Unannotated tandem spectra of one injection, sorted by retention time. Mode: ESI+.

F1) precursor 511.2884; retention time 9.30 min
(264.270 100)
(492.478 68)
(493.481 25)
(236.236 25)
(282.281 20)
(493.276 20)
(265.277 15)
(227.199 14)
(511.288 11)
(283.263 11)
(87.045 11)
(237.245 9)
(255.247 9)
(243.119 9)
(250.028 9)
(253.274 9)
(254.245 8)
(453.264 8)
(157.126 8)
(279.240 8)
(173.098 8)
(84.045 7)

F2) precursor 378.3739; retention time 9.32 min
(378.372 100)
(250.166 10)
(200.164 8)
(160.989 7)
(195.122 7)
(86.095 6)
(239.138 5)
(183.120 5)
(262.084 5)
(251.175 5)
(95.085 4)
(373.106 4)

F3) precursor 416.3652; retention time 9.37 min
(416.365 100)
(151.076 52)
(152.077 12)
(191.104 11)
(150.068 9)
(177.091 8)
(414.365 4)
(399.286 3)
(122.103 3)
(153.081 3)
(163.075 3)
(172.079 3)
(148.121 3)
(203.181 3)
(179.110 3)
(192.115 3)
(205.126 2)
(135.115 2)
(164.076 2)
(377.254 2)
(321.185 2)
(414.299 2)

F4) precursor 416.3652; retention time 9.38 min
(416.365 100)
(151.076 70)
(191.106 19)
(150.068 14)
(152.082 7)
(123.080 6)
(177.092 5)
(205.123 4)

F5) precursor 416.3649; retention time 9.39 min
(416.365 100)
(151.076 57)
(191.107 14)
(150.068 12)
(152.080 8)
(177.092 7)
(123.080 4)
(205.120 2)

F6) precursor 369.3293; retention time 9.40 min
(369.329 100)
(187.124 58)
(367.334 44)
(186.116 31)
(240.947 12)
(184.041 11)
(84.043 11)
(171.094 11)
(354.290 11)
(183.187 10)
(268.210 9)
(227.048 9)
(150.011 8)
(188.122 8)
(213.143 8)
(242.195 7)
(351.306 7)
(355.322 7)
(354.015 7)
(184.167 6)
(285.006 6)
(319.784 6)

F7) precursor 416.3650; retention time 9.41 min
(416.366 100)
(151.076 64)
(191.107 15)
(150.068 14)
(152.081 7)
(177.091 4)
(205.122 4)

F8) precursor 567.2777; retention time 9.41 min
(438.347 100)
(282.281 90)
(310.312 81)
(565.566 55)
(439.351 24)
(311.310 20)
(299.300 16)
(309.328 15)
(552.500 13)
(567.274 12)
(564.499 11)
(283.290 11)
(328.338 11)
(565.490 10)
(510.501 9)
(184.168 7)
(251.808 7)
(327.337 7)
(263.251 7)
(300.318 7)
(440.354 7)
(565.315 7)

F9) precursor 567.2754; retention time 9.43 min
(565.563 100)
(310.312 90)
(282.281 89)
(438.348 88)
(439.351 39)
(311.317 38)
(264.268 36)
(309.331 23)
(550.512 18)
(564.442 16)
(564.503 14)
(281.302 14)
(327.337 13)
(565.460 13)
(87.042 12)
(252.274 12)
(313.277 11)
(283.260 10)
(510.496 10)
(283.288 10)
(165.092 9)
(238.254 9)

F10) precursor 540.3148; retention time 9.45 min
(540.315 100)
(282.281 88)
(537.541 57)
(524.502 40)
(250.999 39)
(519.498 30)
(481.275 29)
(518.295 28)
(538.545 28)
(463.266 24)
(281.293 21)
(248.983 20)
(299.310 19)
(211.147 18)
(404.335 18)
(119.082 17)
(482.287 16)
(537.608 16)
(87.045 14)
(224.011 14)
(231.091 14)
(403.342 14)

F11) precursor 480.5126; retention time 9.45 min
(480.511 100)
(98.983 11)
(155.074 7)
(256.265 7)
(241.123 6)
(465.375 6)
(228.230 5)
(158.076 5)
(231.154 5)
(325.277 5)
(188.141 5)
(212.095 5)
(267.179 5)
(478.399 5)
(173.013 5)
(226.216 5)
(442.375 5)
(255.136 4)
(298.311 4)
(421.906 4)
(433.251 4)
(193.197 4)

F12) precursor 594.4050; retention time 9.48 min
(594.405 100)
(310.323 25)
(592.435 22)
(191.155 17)
(115.073 17)
(227.204 17)
(353.255 15)
(327.341 13)
(591.348 12)
(591.797 12)
(340.295 12)
(116.084 12)
(314.730 11)
(283.266 11)
(165.089 11)
(117.092 10)
(486.774 10)
(313.263 10)
(579.446 10)
(89.060 10)
(123.116 9)
(282.278 9)

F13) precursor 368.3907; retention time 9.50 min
(368.391 100)
(187.123 6)
(174.116 5)
(85.881 4)
(296.335 4)
(280.265 3)
(116.022 3)
(366.194 2)
(349.269 2)
(366.166 2)
(186.111 2)
(88.079 2)
(313.167 2)
(340.095 2)
(183.187 2)
(185.110 2)
(226.255 2)
(171.089 2)
(349.328 2)
(266.994 2)
(200.201 2)
(299.061 2)

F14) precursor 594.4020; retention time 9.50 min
(594.405 100)
(310.312 33)
(592.418 20)
(591.478 17)
(311.306 16)
(591.927 10)
(283.269 8)
(97.099 7)
(159.082 7)
(327.328 7)
(357.072 7)
(566.141 7)
(265.125 6)
(278.107 6)
(239.100 6)
(299.271 6)
(269.979 6)
(327.353 6)
(235.171 6)
(194.201 5)
(278.217 5)
(105.066 5)

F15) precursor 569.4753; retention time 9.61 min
(569.476 100)
(510.488 19)
(567.455 12)
(552.535 11)
(511.496 9)
(238.250 9)
(553.541 6)
(284.295 4)
(266.283 4)
(272.259 3)
(550.519 3)
(281.297 3)
(283.257 3)
(256.262 3)
(257.262 3)
(534.528 3)
(566.341 2)
(283.279 2)
(302.312 2)
(252.265 2)
(493.484 2)
(310.311 2)

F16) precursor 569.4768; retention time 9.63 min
(569.476 100)
(567.458 31)
(510.487 18)
(552.539 15)
(284.296 11)
(256.265 9)
(553.540 7)
(534.527 7)
(266.288 7)
(238.257 6)
(511.492 4)
(492.483 3)
(567.410 3)
(566.570 3)
(83.086 3)
(298.314 3)
(257.271 3)
(302.311 2)
(267.293 2)
(280.307 2)
(506.695 2)
(567.185 2)

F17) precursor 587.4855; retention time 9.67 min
(255.232 100)
(227.202 62)
(558.002 24)
(283.263 17)
(256.234 14)
(124.008 10)
(284.268 8)
(585.397 7)
(239.258 7)
(246.923 7)
(199.171 6)
(222.160 6)
(159.115 5)
(308.254 5)
(369.973 5)
(503.010 5)
(125.135 5)
(209.224 5)
(240.240 5)
(145.093 5)
(195.991 5)
(326.154 5)

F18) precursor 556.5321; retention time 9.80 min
(556.537 100)
(538.519 65)
(535.526 55)
(284.295 49)
(266.284 37)
(203.128 36)
(87.044 30)
(494.492 30)
(553.846 24)
(271.279 23)
(429.372 21)
(554.417 21)
(272.260 20)
(134.099 18)
(146.070 18)
(316.254 17)
(461.355 16)
(196.170 16)
(113.095 15)
(446.344 15)
(227.146 14)
(229.191 14)

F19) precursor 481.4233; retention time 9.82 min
(481.427 100)
(479.260 12)
(479.317 12)
(98.984 12)
(87.043 7)
(435.351 7)
(165.155 6)
(424.363 6)
(202.999 6)
(256.276 6)
(138.095 5)
(129.072 5)
(299.302 5)
(479.538 5)
(133.084 4)
(419.245 4)
(420.328 4)
(450.238 4)
(465.280 4)
(201.191 4)
(379.315 4)
(463.799 3)

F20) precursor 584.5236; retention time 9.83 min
(524.506 100)
(584.529 52)
(525.504 42)
(566.514 38)
(270.277 23)
(252.270 19)
(567.519 19)
(526.512 18)
(506.504 17)
(272.274 14)
(581.470 13)
(271.282 10)
(240.269 10)
(253.270 10)
(582.374 10)
(581.668 9)
(252.130 8)
(582.483 7)
(166.099 7)
(123.123 7)
(582.890 7)
(117.093 6)

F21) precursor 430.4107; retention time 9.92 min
(430.405 100)
(165.090 9)
(397.381 8)
(123.120 7)
(98.987 6)
(428.308 6)
(428.385 6)
(139.148 6)
(152.109 6)
(161.133 5)
(121.100 5)
(351.092 5)
(250.211 4)
(414.386 4)
(139.075 4)
(318.053 4)
(164.084 4)
(228.154 4)
(236.198 4)
(415.254 4)
(109.103 4)
(135.118 4)

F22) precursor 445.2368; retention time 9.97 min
(445.243 100)
(399.237 8)
(443.298 8)
(107.084 5)
(163.150 5)
(299.143 4)
(160.073 4)
(221.152 4)
(183.064 3)
(277.120 3)
(306.172 3)
(353.238 3)
(357.180 3)
(171.116 3)
(346.079 3)
(412.327 3)
(430.379 3)
(285.242 3)
(338.287 3)
(443.261 3)
(381.299 3)

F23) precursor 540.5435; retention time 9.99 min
(522.526 100)
(282.277 90)
(523.521 88)
(537.448 84)
(265.277 80)
(521.507 53)
(270.280 52)
(252.268 50)
(538.471 49)
(520.514 47)
(538.519 47)
(311.291 46)
(243.197 45)
(284.297 44)
(191.107 43)
(445.383 41)
(199.094 39)
(278.214 38)
(535.484 35)
(180.198 34)
(87.044 33)
(537.526 32)

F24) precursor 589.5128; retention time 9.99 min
(589.516 100)
(587.411 27)
(587.550 18)
(586.047 10)
(543.377 9)
(303.228 8)
(586.415 8)
(586.538 8)
(377.309 8)
(115.116 7)
(158.116 7)
(456.989 7)
(559.024 7)
(574.409 7)
(144.114 7)
(351.955 7)
(572.554 7)
(129.030 7)
(204.972 7)
(483.402 7)
(153.106 6)
(352.246 6)

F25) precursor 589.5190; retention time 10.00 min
(589.513 100)
(587.548 34)
(587.420 22)
(586.056 15)
(586.523 15)
(587.058 14)
(586.393 12)
(529.329 10)
(393.972 9)
(366.325 6)
(324.282 6)
(583.995 6)
(586.918 6)
(245.220 6)
(311.323 6)
(263.256 5)
(115.073 5)
(306.228 5)
(306.261 5)
(475.989 5)
(513.264 5)
(587.366 5)

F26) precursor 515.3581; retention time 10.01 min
(512.455 100)
(175.155 73)
(192.133 64)
(283.250 64)
(512.505 64)
(286.268 58)
(430.991 51)
(495.381 49)
(512.406 49)
(513.502 49)
(327.955 47)
(352.952 47)
(412.129 47)
(479.182 44)
(513.342 44)
(491.279 42)
(236.102 38)
(272.241 38)
(469.315 38)
(470.292 38)

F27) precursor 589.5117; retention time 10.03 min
(589.517 100)
(587.412 17)
(586.907 15)
(586.402 14)
(587.527 9)
(586.475 6)
(586.040 6)
(586.544 5)
(154.034 5)
(244.159 4)
(287.274 4)
(348.218 4)
(81.030 4)
(212.174 4)
(364.171 4)
(545.389 4)
(571.416 4)
(306.253 3)
(224.935 3)
(264.263 3)
(453.337 3)
(586.264 3)

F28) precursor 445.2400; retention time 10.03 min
(445.241 100)
(399.230 22)
(443.326 17)
(443.306 15)
(381.281 8)
(342.267 8)
(442.946 8)
(87.045 7)
(225.163 6)
(402.015 5)
(428.347 5)
(442.403 5)
(204.114 5)
(357.187 5)
(404.329 5)
(443.258 5)
(302.862 4)
(296.194 4)
(341.173 4)

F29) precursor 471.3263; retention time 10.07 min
(471.333 100)
(207.123 6)
(93.068 6)
(145.101 5)
(237.120 5)
(349.727 5)
(157.104 5)
(165.091 5)
(469.286 5)
(425.325 4)
(341.267 4)
(469.367 4)

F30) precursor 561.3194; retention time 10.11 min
(561.324 100)
(559.383 57)
(165.094 20)
(515.323 20)
(558.444 19)
(559.520 16)
(512.439 10)
(559.441 8)
(252.785 6)
(264.270 6)
(557.457 5)
(121.104 5)
(293.167 5)
(342.198 5)
(457.292 5)
(97.103 5)
(260.171 5)
(125.092 4)
(183.061 4)
(311.305 4)
(325.129 4)
(121.067 4)

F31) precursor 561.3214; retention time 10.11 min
(561.321 100)
(559.385 65)
(558.453 19)
(165.091 18)
(264.271 17)
(559.518 16)
(515.321 7)
(546.532 7)
(327.246 6)
(559.458 6)
(558.372 6)
(531.002 6)
(124.087 5)
(310.310 5)
(513.410 5)
(244.213 5)
(204.101 5)
(125.067 4)
(357.194 4)
(497.308 4)
(516.297 4)
(195.115 4)

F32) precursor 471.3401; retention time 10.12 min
(471.335 100)
(438.220 11)
(469.324 9)
(103.077 9)
(205.157 9)
(441.363 8)
(469.453 8)
(84.045 7)
(469.384 7)
(227.093 7)
(270.219 7)
(140.072 6)
(469.210 6)
(468.392 5)
(273.256 5)
(410.135 5)
(438.691 4)
(468.351 4)
(451.349 4)

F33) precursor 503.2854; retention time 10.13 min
(503.278 100)
(399.233 11)
(457.280 11)
(501.399 9)
(443.355 6)
(500.311 5)
(255.238 5)
(429.144 5)
(495.797 5)
(411.278 5)
(200.107 5)
(496.428 5)
(501.347 5)
(483.332 4)
(207.065 4)
(487.493 4)
(222.120 4)
(431.350 4)

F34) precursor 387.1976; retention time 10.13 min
(387.196 100)
(385.258 24)
(385.287 19)
(341.196 14)
(385.213 12)
(180.187 9)
(217.189 9)
(165.165 7)
(234.232 6)
(327.020 6)
(379.005 6)
(91.053 6)
(339.253 6)
(284.172 5)
(163.147 5)
(177.113 5)
(283.124 5)
(283.152 5)
(353.277 5)
(286.172 4)

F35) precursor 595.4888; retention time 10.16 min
(595.493 100)
(263.254 13)
(293.223 11)
(207.115 11)
(310.315 10)
(399.130 9)
(165.086 9)
(301.200 8)
(287.148 8)
(371.346 8)
(593.440 8)
(592.381 7)
(149.093 7)
(360.240 7)
(475.289 7)
(371.379 6)
(551.462 6)
(593.353 6)
(234.770 6)
(417.664 6)
(576.521 6)
(591.381 5)

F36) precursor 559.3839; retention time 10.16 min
(559.381 100)
(515.325 18)
(557.375 16)
(87.046 15)
(177.159 9)
(141.049 8)
(178.093 8)
(311.131 8)
(166.093 8)
(371.233 8)
(262.243 7)
(556.456 7)
(165.090 7)
(198.131 7)
(203.182 7)
(556.408 7)
(156.070 7)
(293.133 7)
(243.147 6)
(557.301 6)
(246.108 6)
(501.401 6)

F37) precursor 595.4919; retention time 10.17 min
(595.490 100)
(475.239 9)
(283.188 8)
(310.319 8)
(87.040 6)
(593.508 6)
(300.166 5)
(256.233 5)
(463.308 5)
(535.231 5)
(203.177 5)
(497.322 5)
(195.172 4)
(233.182 4)
(322.724 4)
(533.281 4)
(579.491 4)
(357.274 4)
(593.374 4)
(133.087 4)
(212.131 4)
(313.276 4)

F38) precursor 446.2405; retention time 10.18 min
(399.233 100)
(400.251 93)
(443.335 85)
(446.237 80)
(291.198 54)
(297.903 53)
(303.199 53)
(307.234 49)
(300.151 39)
(401.249 39)
(444.225 39)
(444.335 39)
(425.347 37)
(444.460 37)
(305.120 36)
(428.347 34)
(341.190 32)
(133.089 31)
(227.118 31)

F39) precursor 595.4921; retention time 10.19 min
(595.494 100)
(593.468 9)
(166.094 6)
(593.424 5)
(493.385 4)
(577.484 4)
(311.287 4)
(256.239 4)
(175.144 3)
(341.365 3)
(99.118 3)
(254.110 3)
(552.465 3)
(577.528 3)
(593.562 3)
(265.244 3)
(593.900 3)
(165.090 3)
(303.179 3)
(312.295 3)
(550.463 3)
(586.442 3)

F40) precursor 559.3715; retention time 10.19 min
(515.326 100)
(165.091 90)
(270.086 42)
(556.454 38)
(512.439 31)
(557.375 31)
(87.040 29)
(469.319 28)
(124.088 26)
(166.092 26)
(97.102 25)
(301.132 24)
(149.117 23)
(213.226 22)
(228.080 21)
(520.280 21)
(542.310 21)
(556.244 21)
(474.305 20)
(164.008 18)
(223.153 17)
(494.367 17)

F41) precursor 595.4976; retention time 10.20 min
(595.492 100)
(593.311 9)
(185.120 8)
(593.433 7)
(179.109 7)
(580.458 6)
(85.098 6)
(284.237 6)
(207.118 6)
(593.597 6)
(372.218 6)
(337.245 5)
(230.252 5)
(592.537 5)
(139.986 5)
(163.994 5)
(434.329 5)
(556.411 5)
(592.361 5)
(176.919 4)
(591.582 4)
(195.170 4)

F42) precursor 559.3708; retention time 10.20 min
(165.095 100)
(515.322 70)
(556.437 43)
(87.044 41)
(329.077 30)
(557.440 27)
(428.349 26)
(173.096 24)
(429.279 24)
(88.044 24)
(133.083 24)
(131.088 22)
(273.150 21)
(246.148 19)
(557.381 19)
(141.165 18)
(415.214 17)
(516.326 15)
(203.127 14)
(448.372 14)
(400.052 13)
(507.890 13)

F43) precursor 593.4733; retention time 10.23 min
(593.477 100)
(310.318 8)
(591.370 6)
(117.098 5)
(227.206 5)
(587.917 5)
(590.374 5)
(117.071 5)
(574.543 5)
(311.296 4)
(312.339 4)
(536.392 4)
(551.417 4)
(556.429 4)
(253.045 4)
(254.063 4)
(591.407 4)
(575.551 4)
(228.200 3)
(470.268 3)
(590.521 3)
(139.067 3)

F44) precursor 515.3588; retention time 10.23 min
(515.353 100)
(512.510 11)
(473.247 10)
(211.209 9)
(512.450 9)
(340.291 9)
(90.085 8)
(175.007 8)
(222.137 7)
(283.262 7)
(513.000 6)
(509.620 6)
(98.983 6)
(432.175 6)
(513.363 6)
(109.100 5)
(436.359 5)
(191.096 5)
(235.061 5)
(513.438 5)
(329.126 5)
(396.209 4)

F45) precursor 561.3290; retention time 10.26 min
(559.380 100)
(561.327 77)
(559.508 12)
(349.340 9)
(515.327 7)
(475.271 6)
(193.157 6)
(515.310 6)
(313.201 5)
(514.354 5)
(457.279 5)
(557.379 5)
(134.081 5)
(204.109 5)
(559.090 5)
(165.088 5)
(371.243 5)
(190.052 5)
(280.269 5)
(429.370 5)
(321.345 5)
(559.557 5)

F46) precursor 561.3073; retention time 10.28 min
(559.382 100)
(263.237 11)
(515.333 10)
(310.315 7)
(558.506 7)
(207.173 7)
(264.237 6)
(559.518 6)
(558.441 6)
(140.049 6)
(521.575 5)
(544.448 5)
(369.230 5)
(195.171 5)
(357.190 5)
(131.070 4)
(401.200 4)
(541.349 4)
(97.097 4)
(300.286 4)
(462.388 4)
(434.339 4)

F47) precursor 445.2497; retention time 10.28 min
(443.320 100)
(399.226 59)
(443.261 47)
(341.198 44)
(181.084 39)
(342.016 34)
(191.105 29)
(353.233 29)
(442.373 29)
(426.307 28)
(443.376 23)
(443.405 23)

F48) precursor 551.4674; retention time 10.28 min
(551.463 100)
(223.162 11)
(198.086 9)
(480.329 9)
(81.072 8)
(505.335 8)
(121.099 7)
(461.377 7)
(433.259 7)
(101.099 6)
(204.134 6)
(544.350 6)
(105.069 6)
(177.112 6)
(493.277 6)
(413.210 6)
(308.257 5)
(348.286 5)
(534.411 5)
(535.380 5)
(423.312 5)
(503.983 5)

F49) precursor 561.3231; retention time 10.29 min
(561.328 100)
(559.384 93)
(559.523 15)
(111.119 11)
(263.234 9)
(559.464 9)
(515.333 7)
(429.378 7)
(165.088 7)
(545.489 7)
(558.410 7)
(181.160 7)
(188.070 6)
(153.107 6)
(349.785 6)
(458.264 6)
(515.302 6)
(376.853 6)
(167.139 6)
(424.330 6)
(427.362 5)
(84.041 5)

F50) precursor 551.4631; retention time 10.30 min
(551.465 100)
(530.360 6)
(121.106 6)
(149.130 5)
(227.121 5)
(266.242 5)
(315.190 5)
(549.895 4)
(489.517 4)
(197.229 4)
(251.189 4)
(166.096 4)
(175.146 4)
(263.281 4)
(157.120 4)
(242.288 4)
(509.119 4)
(145.104 4)
(381.298 3)
(429.367 3)
(311.293 3)
(177.162 3)

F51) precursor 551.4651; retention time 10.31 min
(551.465 100)
(536.536 16)
(298.306 9)
(534.536 7)
(187.114 6)
(195.118 6)
(430.384 6)
(516.529 6)
(225.164 6)
(231.208 5)
(530.339 5)
(154.028 5)
(437.936 5)
(518.451 5)
(518.524 5)
(535.373 5)
(548.355 5)
(511.398 5)
(549.593 5)
(525.280 4)
(128.114 4)
(256.262 4)

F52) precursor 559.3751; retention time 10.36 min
(559.380 100)
(87.042 20)
(165.086 12)
(557.368 12)
(177.110 9)
(515.090 8)
(457.270 8)
(543.509 7)
(134.079 7)
(151.111 7)
(457.300 7)
(89.057 6)
(176.095 6)
(115.111 6)
(90.980 6)
(417.216 6)
(556.371 6)
(183.062 6)
(429.376 6)
(538.349 6)
(516.323 5)
(556.507 5)

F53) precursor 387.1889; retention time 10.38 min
(385.262 100)
(341.188 75)
(312.228 22)
(115.967 19)
(333.225 16)
(217.181 13)

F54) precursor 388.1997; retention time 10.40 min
(341.192 100)
(362.717 62)
(193.092 38)
(284.151 38)
(159.094 35)
(342.199 33)
(87.044 29)
(283.149 27)
(369.313 26)
(386.305 24)
(213.781 22)
(227.194 22)
(342.178 21)

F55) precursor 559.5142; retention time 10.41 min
(559.519 100)
(515.323 24)
(557.371 18)
(165.091 9)
(556.427 9)
(391.173 7)
(519.283 7)
(557.431 7)
(151.096 7)
(500.087 7)
(175.147 7)
(512.360 7)
(124.937 6)
(132.136 6)
(511.385 6)
(87.043 6)
(495.447 6)
(111.108 5)
(556.492 5)
(281.246 5)
(399.229 5)
(552.202 5)

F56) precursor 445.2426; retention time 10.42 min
(445.241 100)
(443.333 15)
(399.239 6)
(400.238 6)
(428.371 4)
(191.077 4)
(111.080 4)
(399.082 4)
(442.405 4)
(443.286 4)
(165.092 3)
(341.202 3)
(401.395 2)
(443.404 2)

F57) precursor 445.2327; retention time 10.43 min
(443.307 100)
(399.236 99)
(165.089 55)
(176.075 55)
(414.278 55)
(442.366 53)
(133.110 47)
(442.399 45)
(199.996 42)
(289.347 42)
(115.972 38)
(443.370 38)
(342.196 37)
(276.988 34)
(316.954 34)
(86.042 33)
(439.526 33)
(443.444 30)
(277.069 29)
(425.339 27)
(400.242 26)
(221.046 25)

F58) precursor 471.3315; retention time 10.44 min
(471.328 100)
(468.436 10)
(468.404 8)
(81.069 6)
(469.412 5)
(133.087 4)
(469.364 4)
(469.206 4)
(431.135 4)
(433.218 4)
(340.305 4)
(469.322 4)
(115.069 3)
(180.804 3)
(197.069 3)
(463.974 3)

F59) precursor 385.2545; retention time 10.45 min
(385.255 100)
(383.283 59)
(341.193 14)
(87.045 12)
(382.229 12)
(215.130 12)
(257.153 10)
(325.071 10)
(367.265 10)
(313.014 9)
(383.695 7)

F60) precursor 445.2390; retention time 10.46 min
(445.243 100)
(443.331 22)
(399.235 8)
(400.241 8)
(443.289 7)
(437.274 6)
(171.012 6)
(191.181 6)
(422.130 6)
(269.322 5)
(364.214 5)
(341.193 5)
(115.966 4)
(252.046 4)
(180.103 4)
(121.100 4)
(342.168 4)
(400.157 4)
(442.399 3)
(167.072 3)
(269.227 3)
(172.947 3)

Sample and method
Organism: Homo sapiens
Mass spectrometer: maXis
Study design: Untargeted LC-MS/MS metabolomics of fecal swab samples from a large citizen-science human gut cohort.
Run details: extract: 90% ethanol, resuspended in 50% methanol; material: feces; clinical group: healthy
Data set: AmericanGut3K dataset
MassIVE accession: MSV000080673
